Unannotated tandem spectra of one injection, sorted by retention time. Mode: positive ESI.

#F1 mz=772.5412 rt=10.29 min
301.2027   19
313.1959   15
563.3762   15
768.8516   30
769.1893   36
769.5212   100
769.8552   60
770.1931   67
770.5461   24
771.0026   19

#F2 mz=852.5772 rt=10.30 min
728.4774   15
740.4986   15
774.5244   21
848.2355   18
848.5754   28
849.0953   16
849.5939   19
850.2368   17
850.9372   15
852.5688   100

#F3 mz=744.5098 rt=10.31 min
725.8266   8
726.1642   8
740.1826   6
740.5043   74
740.8403   100
741.1729   52
741.5070   19
741.8344   7
744.4996   16

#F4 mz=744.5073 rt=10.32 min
117.0912   6
725.4946   12
725.8221   7
726.1603   7
740.1740   10
740.5038   61
740.8422   100
741.1745   72
741.5139   25
744.5073   27

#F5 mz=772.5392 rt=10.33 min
331.2515   35
374.2559   30
438.2835   30
725.8152   30
736.4880   32
768.8487   71
769.1893   70
769.5259   64
769.8600   100
770.1797   51

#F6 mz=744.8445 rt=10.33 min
99.0776   12
725.5016   40
725.8264   18
725.9506   12
726.1713   24
740.8447   91
741.1766   100
741.5115   86
741.8408   14
744.8400   82

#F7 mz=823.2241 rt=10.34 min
725.8193   12
803.5397   13
818.8879   17
819.2278   26
819.6061   45
820.1005   59
820.5892   29
821.0496   14
821.5740   17
823.2282   100

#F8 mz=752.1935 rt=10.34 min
233.1776   29
244.1648   33
281.8451   28
546.3622   30
725.8301   57
726.1598   97
749.5144   51
750.1700   100
750.5128   53
750.5673   29

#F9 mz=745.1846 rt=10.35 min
99.0792   15
115.0759   15
725.4908   30
725.8391   27
726.1614   42
737.5018   19
740.8396   14
741.1790   44
741.5093   52
745.1769   100

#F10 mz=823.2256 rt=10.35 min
117.0902   10
641.4319   7
725.8254   7
804.5459   8
819.2285   9
819.5934   31
820.0992   23
820.6274   12
821.5812   10
823.2255   100

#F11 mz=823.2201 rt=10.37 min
493.6662   9
725.1472   11
769.1740   11
818.8974   17
819.5889   40
820.1005   36
820.5954   30
821.0865   13
821.5758   13
823.2272   100

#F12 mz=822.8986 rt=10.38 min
818.5415   9
818.8788   13
819.2218   36
819.5548   14
819.6071   27
819.8851   10
820.0949   40
820.5931   17
821.2344   9
822.8934   100

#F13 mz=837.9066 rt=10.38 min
173.0748   13
381.2558   8
657.4530   9
699.4824   8
726.1658   10
767.5218   12
797.5360   11
835.9042   21
836.2477   15
837.9004   100

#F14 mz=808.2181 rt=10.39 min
726.5150   6
789.2011   12
789.5541   8
803.8810   21
804.2115   64
804.5571   27
804.6216   7
804.9081   9
806.5744   21
808.2129   100

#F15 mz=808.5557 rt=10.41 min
759.8638   8
804.2239   10
804.5437   13
804.5787   10
804.8876   17
805.5675   11
806.0601   9
806.5949   11
806.8981   9
808.5555   100

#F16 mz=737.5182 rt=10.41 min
99.0793   41
175.1262   35
389.2512   28
447.2867   25
504.3389   25
733.5302   48
734.8236   76
735.1713   100
735.4983   96
735.8380   52

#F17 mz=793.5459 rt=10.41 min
740.5107   15
774.5311   18
774.8680   19
789.2112   46
789.5421   100
789.8718   64
790.2080   37
790.5327   17
791.5503   15
793.5413   79

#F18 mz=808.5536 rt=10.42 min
789.2038   5
804.2074   6
804.5532   17
804.8807   12
805.0654   4
805.5621   6
806.0671   5
806.5764   12
806.9019   7
808.5533   100

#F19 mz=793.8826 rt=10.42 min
774.1972   45
774.8660   26
789.5286   69
789.8737   100
790.2130   41
790.5473   29
790.8834   31
791.5282   21
791.5716   17
793.8738   98

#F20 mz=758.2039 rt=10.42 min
117.0938   68
525.3481   49
738.5013   54
754.5138   97
754.8529   79
755.1804   100
755.5170   70
755.8393   47
756.5351   48
758.1980   73

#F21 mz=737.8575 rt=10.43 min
380.2439   37
516.3422   42
707.3893   32
734.0200   54
734.8232   64
735.0239   50
735.1558   63
735.4976   100
735.8213   62
736.1652   39

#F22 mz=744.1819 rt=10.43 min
117.0890   21
496.3436   11
621.4240   11
725.8297   14
740.1743   20
740.5054   100
740.8398   99
741.1750   48
741.4996   17
742.4890   12

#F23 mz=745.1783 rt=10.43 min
87.0459   4
117.0897   4
215.1426   4
725.4895   9
726.1679   3
726.5048   5
741.1920   4
742.8464   3
743.5167   4
745.1785   100

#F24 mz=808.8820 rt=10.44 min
175.1347   6
540.3532   6
726.1797   7
759.8551   19
789.1967   10
806.0667   6
806.5651   19
806.8947   13
807.0775   6
808.8835   100

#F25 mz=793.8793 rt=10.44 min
757.5157   19
774.1940   26
774.5240   41
774.8712   24
789.5407   47
789.8774   41
790.2075   50
791.5377   17
792.2316   19
793.8772   100

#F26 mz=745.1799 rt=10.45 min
118.0938   2
306.2078   4
545.3680   2
725.4940   6
737.5085   3
741.1751   2
741.5050   5
743.1960   4
743.5262   6
745.1773   100

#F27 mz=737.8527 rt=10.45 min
305.8725   27
447.2911   21
496.8282   48
734.0333   31
734.5173   38
734.8211   40
735.1664   100
735.4982   65
735.8323   26
736.1755   36

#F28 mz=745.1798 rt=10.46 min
117.0897   3
273.1880   3
447.2862   2
525.8641   2
554.3708   3
725.5095   3
726.1705   2
743.1781   3
743.5211   6
745.1783   100

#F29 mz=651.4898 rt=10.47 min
647.7652   20
648.1772   28
648.3559   21
648.4410   60
648.6901   69
648.9511   19
649.1921   38
649.4407   36
649.9105   24
651.4867   100

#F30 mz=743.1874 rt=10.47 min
81.0325   31
438.2923   25
725.4993   29
737.5131   31
740.1774   100
740.5075   78
740.8217   92
741.1762   39
741.4936   49
743.1832   32

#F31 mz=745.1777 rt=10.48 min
186.1236   3
247.8257   2
363.9138   2
621.4133   2
725.8226   2
726.4903   2
741.5099   2
743.1921   3
743.5244   6
745.1763   100

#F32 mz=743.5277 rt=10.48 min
186.1253   22
409.2700   28
679.4532   24
740.0171   33
740.2334   22
740.5062   100
740.8443   51
741.1758   37
741.5253   33
743.5261   23

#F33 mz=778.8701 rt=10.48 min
117.0934   9
725.8295   10
774.5294   19
774.8635   100
775.2001   75
775.5301   29
775.8708   14
776.0570   9
777.2333   6
778.8658   28

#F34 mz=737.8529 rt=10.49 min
101.0988   68
233.1751   100
267.1767   73
325.2153   96
363.9197   98
447.2907   67
525.3572   94
734.8413   88
735.1624   98
735.4970   92

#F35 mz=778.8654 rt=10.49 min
759.5276   17
759.8495   16
760.1826   13
760.5228   14
774.5249   37
774.8635   100
775.2014   100
775.5410   39
775.8697   22
778.8658   55

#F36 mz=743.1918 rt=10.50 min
505.3349   20
633.8434   17
679.4640   16
725.8335   26
737.5026   21
740.1746   100
740.2434   22
740.4985   79
740.7556   27
740.8495   68

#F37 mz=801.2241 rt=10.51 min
258.1703   17
744.8427   100
745.1815   88
745.8402   21
749.7393   17
796.7950   17
797.0500   45
797.5535   23
797.7999   25
798.8757   20

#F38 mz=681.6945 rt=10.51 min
237.1109   10
359.2354   10
376.8254   10
582.8748   11
663.4671   11
679.4280   11
679.4750   12
679.9877   14
680.1340   11
681.7021   100
